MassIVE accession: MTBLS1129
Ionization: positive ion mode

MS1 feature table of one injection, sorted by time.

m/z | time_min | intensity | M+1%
522.596 | 8.53 | 1.3e4 | 34
473.362 | 8.53 | 8.4e3 | 26
512.428 | 8.53 | 8.2e3 | 27
261.130 | 8.53 | 6.6e3 | -
872.536 | 8.53 | 5.6e3 | 40
540.462 | 8.53 | 5.3e3 | 31
792.582 | 8.57 | 9.2e3 | -
229.142 | 8.57 | 8.1e3 | -
391.284 | 8.60 | 6.9e4 | 22
413.474 | 8.60 | 2.4e4 | 4
149.022 | 8.60 | 1.3e4 | -
429.240 | 8.60 | 7.3e3 | 25
792.588 | 8.61 | 1.0e4 | -
261.133 | 8.61 | 6.5e3 | -
359.241 | 8.62 | 5.4e3 | -
229.142 | 8.63 | 8.2e3 | -
236.070 | 8.64 | 4.6e3 | -
814.571 | 8.66 | 9.1e3 | 38
768.577 | 8.66 | 6.3e3 | 17
425.214 | 8.66 | 6.2e3 | 20
780.551 | 8.66 | 6.0e4 | 39
788.558 | 8.66 | 4.1e4 | 43
357.137 | 8.66 | 6.7e3 | -
481.284 | 8.67 | 5.8e3 | 26
403.240 | 8.67 | 4.7e3 | 28
459.302 | 8.67 | 1.1e4 | 29
441.236 | 8.68 | 4.6e3 | -
766.573 | 8.69 | 4.4e4 | 37
217.104 | 8.70 | 6.4e3 | -
807.569 | 8.71 | 1.6e4 | -
734.566 | 8.74 | 9.8e3 | -
321.314 | 8.76 | 8.7e3 | 24
785.585 | 8.76 | 3.0e4 | -
754.534 | 8.76 | 2.6e4 | -
732.555 | 8.77 | 6.0e4 | 36
755.538 | 8.78 | 9.4e3 | -
550.628 | 8.79 | 7.4e3 | 36
229.139 | 8.81 | 7.1e3 | -
312.324 | 8.84 | 1.2e4 | 21
312.327 | 8.84 | 1.3e4 | 21
217.104 | 8.88 | 6.7e3 | -
441.297 | 8.88 | 6.7e3 | 26
520.509 | 8.93 | 1.0e4 | 33
217.101 | 8.96 | 6.1e3 | -
332.335 | 9.00 | 1.1e4 | -
393.210 | 9.00 | 5.4e3 | -
310.312 | 9.00 | 5.2e3 | -
147.931 | 9.02 | 4.5e3 | -
149.931 | 9.03 | 5.1e3 | -
229.139 | 9.27 | 7.8e3 | 27
229.142 | 9.38 | 8.0e3 | -
429.371 | 9.46 | 5.7e3 | -
209.203 | 9.50 | 1.9e4 | -
332.333 | 9.50 | 1.1e4 | -
280.100 | 9.50 | 9.0e3 | -
312.330 | 9.50 | 7.2e3 | -
310.312 | 9.50 | 5.9e3 | -
236.070 | 9.52 | 4.6e3 | -
531.406 | 9.57 | 4.1e4 | 36
109.075 | 9.62 | 4.9e3 | -
236.070 | 9.64 | 5.1e3 | -
742.570 | 9.66 | 8.0e3 | -
764.552 | 9.71 | 7.4e3 | -
229.139 | 9.72 | 1.0e4 | -
429.371 | 9.76 | 4.7e3 | 35
166.107 | 9.85 | 6.1e3 | -
416.364 | 9.90 | 8.7e3 | 26
236.073 | 9.90 | 5.7e3 | -
220.023 | 9.90 | 5.9e3 | -
738.547 | 9.94 | 5.1e3 | 40
149.081 | 9.96 | 4.7e3 | -
109.076 | 9.96 | 5.1e3 | -
111.091 | 9.98 | 8.5e3 | -
304.302 | 10.00 | 3.4e4 | -
209.203 | 10.00 | 1.9e4 | -
393.213 | 10.00 | 7.8e3 | -
310.312 | 10.00 | 7.0e3 | -
280.096 | 10.00 | 5.0e3 | -
234.040 | 10.01 | 2.0e4 | 14
236.070 | 10.01 | 6.1e3 | -
138.102 | 10.03 | 6.6e3 | -
444.329 | 10.03 | 4.7e3 | -
136.021 | 10.03 | 4.7e3 | -
236.073 | 10.05 | 6.1e3 | -
532.383 | 10.05 | 1.1e4 | -
810.596 | 10.06 | 8.5e3 | 40
125.084 | 10.07 | 1.9e4 | -
123.091 | 10.07 | 1.2e4 | -
722.553 | 10.10 | 1.0e4 | 38
110.071 | 10.11 | 5.6e3 | -
236.070 | 10.14 | 5.7e3 | -
229.139 | 10.16 | 1.2e4 | -
558.484 | 10.16 | 3.0e4 | 31
518.494 | 10.17 | 1.6e4 | 34
492.476 | 10.17 | 6.5e3 | 33
236.073 | 10.17 | 6.1e3 | -
615.493 | 10.18 | 5.0e3 | 41
220.023 | 10.22 | 5.9e3 | -
445.365 | 10.22 | 4.6e3 | 30
217.104 | 10.25 | 1.3e4 | -
166.105 | 10.26 | 6.7e3 | -
236.070 | 10.27 | 5.8e3 | -
185.114 | 10.36 | 7.6e3 | -
236.073 | 10.40 | 6.8e3 | -
105.954 | 10.49 | 9.2e3 | -
316.934 | 10.50 | 4.9e3 | -
102.127 | 10.51 | 1.6e4 | 7
150.102 | 10.51 | 4.9e3 | -
100.112 | 10.52 | 7.8e3 | 7
724.569 | 10.53 | 4.9e3 | -
369.350 | 10.54 | 3.2e4 | 26
663.495 | 10.54 | 1.4e4 | 36
726.563 | 10.55 | 4.5e3 | -
437.191 | 10.57 | 8.7e3 | 23
236.070 | 10.58 | 9.4e3 | -
493.312 | 10.58 | 7.2e4 | 21
581.367 | 10.58 | 6.3e4 | 25
449.287 | 10.58 | 5.3e4 | 21
625.391 | 10.58 | 4.1e4 | 29
413.266 | 10.58 | 3.9e4 | 19
405.261 | 10.58 | 3.5e4 | -
669.417 | 10.58 | 2.4e4 | 29
361.234 | 10.58 | 1.3e4 | -
713.443 | 10.58 | 9.9e3 | -
359.239 | 10.58 | 9.4e3 | -
326.875 | 10.58 | 5.6e3 | -
301.075 | 10.58 | 5.0e3 | -
421.206 | 10.58 | 4.7e3 | -
226.952 | 10.59 | 4.7e4 | -
147.103 | 10.59 | 2.8e4 | -
158.963 | 10.59 | 2.1e4 | -
261.130 | 10.59 | 1.5e4 | -
165.112 | 10.59 | 9.6e3 | -
121.966 | 10.59 | 9.5e3 | -
148.087 | 10.59 | 6.1e3 | -
447.224 | 10.59 | 5.3e3 | -
740.554 | 10.59 | 6.5e4 | -
430.913 | 10.59 | 6.4e4 | -
874.553 | 10.59 | 5.8e4 | -
808.867 | 10.59 | 4.2e4 | -
900.569 | 10.59 | 3.9e4 | -
362.925 | 10.59 | 3.8e4 | -
802.534 | 10.59 | 3.8e4 | -
349.183 | 10.59 | 2.0e4 | 14
854.567 | 10.59 | 2.0e4 | 23
666.482 | 10.59 | 1.7e4 | -
860.598 | 10.59 | 1.7e4 | -
305.158 | 10.59 | 1.4e4 | -
523.855 | 10.59 | 1.3e4 | 38
620.436 | 10.59 | 8.6e3 | -
792.584 | 10.60 | 6.8e4 | -
790.566 | 10.60 | 6.0e4 | 51
780.837 | 10.60 | 5.9e4 | -
804.551 | 10.60 | 5.4e4 | 35
282.903 | 10.60 | 5.0e4 | -
828.550 | 10.60 | 4.9e4 | 28
816.584 | 10.60 | 3.6e4 | 33
728.523 | 10.60 | 3.2e4 | 47
723.494 | 10.60 | 3.0e4 | -
822.521 | 10.60 | 2.8e4 | 65
721.476 | 10.60 | 2.1e4 | -
830.563 | 10.60 | 1.9e4 | -
738.531 | 10.60 | 1.8e4 | -
818.599 | 10.60 | 1.5e4 | 16
722.505 | 10.60 | 1.4e4 | -
884.602 | 10.60 | 1.3e4 | -
858.588 | 10.60 | 1.2e4 | -
896.544 | 10.60 | 1.1e4 | 41
393.212 | 10.60 | 8.9e3 | -
432.170 | 10.60 | 8.2e3 | -
784.866 | 10.60 | 8.2e3 | -
306.893 | 10.60 | 7.2e3 | -
922.558 | 10.60 | 4.8e3 | -
836.612 | 10.60 | 3.2e4 | 28
747.595 | 10.60 | 2.8e4 | 69
844.529 | 10.60 | 2.4e4 | -
344.875 | 10.60 | 2.3e4 | -
842.519 | 10.60 | 1.9e4 | 47
474.832 | 10.60 | 1.7e4 | -
494.810 | 10.60 | 1.6e4 | -
385.900 | 10.60 | 1.1e4 | -
520.341 | 10.60 | 1.1e4 | -
328.898 | 10.60 | 8.8e3 | -
803.520 | 10.60 | 7.4e3 | -
894.534 | 10.60 | 7.3e3 | -
309.088 | 10.60 | 6.6e3 | -
544.337 | 10.60 | 5.5e3 | -
599.505 | 10.60 | 4.9e3 | -
255.942 | 10.61 | 6.7e4 | -
750.541 | 10.61 | 6.5e4 | 43
504.344 | 10.61 | 5.9e4 | 23
774.611 | 10.61 | 5.7e4 | 37
786.886 | 10.61 | 5.5e4 | -
772.592 | 10.61 | 5.3e4 | -
706.535 | 10.61 | 5.3e4 | 35
391.772 | 10.61 | 4.1e4 | 46
700.525 | 10.61 | 4.0e4 | -
813.681 | 10.61 | 3.9e4 | -
752.555 | 10.61 | 3.8e4 | -
184.072 | 10.61 | 3.7e4 | -
